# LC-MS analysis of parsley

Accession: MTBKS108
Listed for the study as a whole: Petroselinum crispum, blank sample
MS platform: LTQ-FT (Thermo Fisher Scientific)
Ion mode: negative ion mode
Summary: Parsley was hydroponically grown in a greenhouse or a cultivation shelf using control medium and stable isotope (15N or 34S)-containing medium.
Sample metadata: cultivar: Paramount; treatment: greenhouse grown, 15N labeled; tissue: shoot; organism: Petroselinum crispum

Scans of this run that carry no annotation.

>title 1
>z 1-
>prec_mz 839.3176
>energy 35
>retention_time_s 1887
# M/Z	I
341.405	12
351.041	5
360.325	7
413.383	4
475.187	100
497.275	10
509.529	7
529.478	16
540.160	8
571.267	9
592.342	7
671.425	6
678.986	4
689.466	6
705.428	8
707.579	5
753.309	11
779.339	7
793.331	7
796.380	14
803.462	7
821.138	24

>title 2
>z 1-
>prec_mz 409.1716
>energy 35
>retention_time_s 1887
# M/Z	I
121.003	6
124.877	16
148.890	5
161.105	7
192.056	8
199.890	14
206.135	6
229.161	6
244.905	7
265.161	20
269.078	8
277.928	70
292.954	8
317.021	5
347.352	4
349.281	6
363.345	4
364.237	100
365.033	14
367.075	71
392.234	11

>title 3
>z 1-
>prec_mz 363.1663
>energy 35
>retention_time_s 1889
# M/Z	I
113.038	5
119.010	2
130.980	2
135.002	3
142.953	3
147.011	16
153.169	2
160.915	17
165.121	9
179.042	5
183.123	4
201.035	100

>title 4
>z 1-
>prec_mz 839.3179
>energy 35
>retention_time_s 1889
# M/Z	I
315.247	7
341.172	12
466.996	4
475.307	100
489.164	11
497.152	8
509.371	5
529.161	4
591.266	7
625.415	9
663.511	5
677.508	7
719.619	7
744.925	5
749.237	10
750.025	5
751.630	8
779.484	4
795.249	24
803.342	14
821.203	21
824.093	6

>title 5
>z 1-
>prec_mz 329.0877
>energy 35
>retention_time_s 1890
# M/Z	I
152.018	3
166.996	100

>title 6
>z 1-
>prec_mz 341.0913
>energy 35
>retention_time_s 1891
# M/Z	I
99.075	4
100.989	76
113.002	100
115.017	4
119.062	92
124.940	16
130.839	35
143.110	65
148.928	21
159.120	25
160.911	96
217.044	2
248.993	22
257.184	3
263.068	2
279.306	3
294.201	2
295.134	13
297.171	3
310.952	7
323.078	8

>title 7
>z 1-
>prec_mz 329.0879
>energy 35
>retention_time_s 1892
# M/Z	I
151.934	4
167.075	100

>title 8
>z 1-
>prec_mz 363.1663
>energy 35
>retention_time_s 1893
# M/Z	I
112.910	4
147.037	20
153.172	3
160.953	12
165.133	8
179.030	3
182.991	4
189.044	2
201.105	100
319.191	3
345.218	2

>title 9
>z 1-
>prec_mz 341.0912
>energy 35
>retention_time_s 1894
# M/Z	I
100.990	55
113.070	72
119.012	100
124.922	13
130.926	16
133.082	3
134.894	9
143.084	65
148.930	13
158.895	19
161.055	78
177.082	10
179.084	75
248.988	8
280.189	3
287.235	3
295.197	7
296.296	3
322.121	6
323.046	11
325.363	4
326.262	3

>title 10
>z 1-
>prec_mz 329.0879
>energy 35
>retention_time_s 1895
# M/Z	I
152.027	4
167.021	100

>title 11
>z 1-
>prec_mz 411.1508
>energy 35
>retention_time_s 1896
# M/Z	I
160.932	14
168.952	3
175.042	4
235.185	9
279.170	100
293.153	4
349.203	2
351.195	6
364.206	3
365.203	4
393.250	11

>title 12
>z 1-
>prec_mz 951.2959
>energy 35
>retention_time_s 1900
# M/Z	I
475.277	100
891.296	3
933.144	4

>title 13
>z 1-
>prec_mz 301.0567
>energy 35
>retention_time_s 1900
# M/Z	I
125.005	13
149.954	5
151.101	3
167.005	9
168.054	100
168.982	41
180.967	2
211.062	4
257.016	6
283.091	81
286.117	2

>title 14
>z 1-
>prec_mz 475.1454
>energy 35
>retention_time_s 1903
# M/Z	I
156.939	14
173.006	9
175.119	16
190.984	3
215.152	4
233.053	3
299.135	19
337.193	5
339.149	7
357.292	4
369.100	5
395.309	6
413.228	17
415.235	54
429.038	3
439.033	10
456.461	3
457.078	100

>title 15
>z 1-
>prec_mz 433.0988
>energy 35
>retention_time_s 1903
# M/Z	I
124.946	3
149.989	7
151.055	2
166.954	6
167.976	26
169.005	6
179.067	4
223.081	4
239.071	10
257.172	18
283.158	10
301.039	100
343.249	3
389.185	7
415.230	59

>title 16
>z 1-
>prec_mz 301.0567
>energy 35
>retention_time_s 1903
# M/Z	I
125.042	15
137.042	2
149.979	4
151.049	3
167.986	100
168.985	49
179.084	2
181.113	2
211.056	4
223.031	2
240.998	2
257.213	8
283.099	98

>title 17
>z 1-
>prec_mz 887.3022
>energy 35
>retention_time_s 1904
# M/Z	I
411.248	15
475.214	100
693.157	2
864.023	3

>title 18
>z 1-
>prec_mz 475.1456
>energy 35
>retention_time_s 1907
# M/Z	I
142.968	3
156.962	9
173.078	11
175.077	15
191.061	2
214.968	7
233.216	4
299.179	17
339.128	4
357.312	11
369.214	5
395.214	9
411.326	2
413.193	15
415.235	36
429.084	11
431.065	7
439.219	12
457.126	100

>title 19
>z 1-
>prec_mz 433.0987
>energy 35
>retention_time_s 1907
# M/Z	I
125.060	4
150.006	7
151.045	2
166.993	7
168.051	25
169.053	6
179.125	4
223.077	3
239.152	12
257.098	19
283.204	9
301.082	100
343.164	3
389.058	7
415.214	66

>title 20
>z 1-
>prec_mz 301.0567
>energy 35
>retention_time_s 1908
# M/Z	I
125.054	13
150.044	6
151.088	3
167.217	14
168.025	100
169.035	49
181.124	2
211.070	4
257.163	7
283.026	89

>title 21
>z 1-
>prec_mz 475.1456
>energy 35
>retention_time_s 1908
# M/Z	I
154.971	7
156.926	17
157.974	17
173.060	13
175.062	16
215.110	5
299.176	14
300.213	19
339.113	8
358.337	5
369.215	11
370.145	7
396.333	12
413.272	11
414.275	7
415.176	22
416.204	36
430.056	7
439.259	9
440.220	13
457.244	62
458.204	100

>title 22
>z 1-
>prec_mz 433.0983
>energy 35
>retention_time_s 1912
# M/Z	I
125.012	4
150.141	6
151.138	3
167.203	9
167.989	22
168.924	8
178.942	4
222.963	4
239.028	11
257.150	23
283.105	9
297.014	3
301.097	100
343.094	3
371.132	2
389.125	7
415.103	63

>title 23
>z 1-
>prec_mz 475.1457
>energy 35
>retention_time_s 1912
# M/Z	I
157.069	15
161.145	4
173.069	18
174.899	15
214.958	7
280.946	3
293.037	3
295.324	3
299.189	17
339.303	4
343.189	5
357.239	7
359.286	4
369.328	11
377.241	3
385.154	5
395.270	9
413.123	14
415.225	37
429.216	6
439.338	14
457.166	100

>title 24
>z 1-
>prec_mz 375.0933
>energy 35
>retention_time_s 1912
# M/Z	I
133.036	9
142.991	20
158.824	22
193.147	8
222.986	7
230.939	12
235.103	7
252.963	19
255.201	12
264.956	7
269.269	7
297.201	20
314.982	49
329.213	24
331.132	37
341.092	41
343.194	8
345.126	9
357.096	100

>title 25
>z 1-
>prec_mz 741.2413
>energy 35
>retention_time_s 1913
# M/Z	I
263.088	3
329.107	20
411.226	100
427.349	3
441.260	4
465.303	3
489.463	2
504.996	4
541.258	4
573.055	4
574.303	4
601.269	5
603.245	5
619.143	13
625.141	2
644.932	3
651.242	5
661.456	3
696.078	2
697.236	72
704.912	10
723.036	11

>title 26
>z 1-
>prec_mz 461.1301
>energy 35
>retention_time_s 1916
# M/Z	I
193.045	15
337.106	60
355.059	100

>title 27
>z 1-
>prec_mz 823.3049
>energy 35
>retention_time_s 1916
# M/Z	I
337.234	2
411.221	100
509.535	2
571.314	4
735.154	3

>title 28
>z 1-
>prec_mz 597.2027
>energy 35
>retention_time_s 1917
# M/Z	I
553.224	100

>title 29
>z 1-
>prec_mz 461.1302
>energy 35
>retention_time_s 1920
# M/Z	I
193.142	17
337.188	62
355.092	100

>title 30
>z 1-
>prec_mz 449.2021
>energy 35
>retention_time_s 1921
# M/Z	I
268.913	3
272.896	3
287.062	3
309.077	2
341.257	12
345.124	15
361.275	2
367.169	2
369.220	3
385.065	20
403.042	100
405.138	3
419.198	3
431.149	2
